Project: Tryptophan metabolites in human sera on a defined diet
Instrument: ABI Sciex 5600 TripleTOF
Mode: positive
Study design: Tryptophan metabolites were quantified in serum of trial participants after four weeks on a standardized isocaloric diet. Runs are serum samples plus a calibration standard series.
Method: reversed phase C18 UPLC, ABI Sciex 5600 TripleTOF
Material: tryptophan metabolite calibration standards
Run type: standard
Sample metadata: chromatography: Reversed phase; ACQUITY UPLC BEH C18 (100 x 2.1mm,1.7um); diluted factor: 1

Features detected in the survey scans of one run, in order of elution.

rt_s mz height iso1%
736 171.099 2.4e2 -
738 239.118 3.5e2 -
738 235.197 2.4e2 -
741 350.300 8.7e2 -
741 335.168 8.0e2 -
741 305.200 5.8e2 -
741 351.301 3.5e2 -
741 352.296 3.3e2 -
741 139.125 2.8e2 -
741 341.138 2.6e2 -
741 148.103 2.5e2 -
748 219.163 3.8e2 -
748 242.313 3.5e2 -
750 391.335 7.4e2 -
750 217.130 6.5e2 -
750 136.125 5.2e2 -
750 279.193 4.5e2 -
750 271.220 4.3e2 -
750 273.201 3.2e2 -
750 204.161 3.0e2 -
750 151.090 3.0e2 -
750 150.143 2.8e2 -
750 251.192 2.7e2 -
750 293.175 2.5e2 -
750 235.161 2.5e2 -
750 269.172 2.4e2 -
750 263.194 2.4e2 -
750 187.082 2.3e2 -
750 277.176 2.3e2 -
752 172.188 7.3e2 -
752 53.016 5.6e2 -
752 69.999 5.4e2 -
752 84.003 4.2e2 -
752 128.968 3.9e2 -
752 69.049 3.5e2 -
752 226.207 2.8e2 -
752 70.996 2.5e2 -
754 413.322 1.8e3 31
754 122.108 1.6e3 -
754 124.977 1.5e3 -
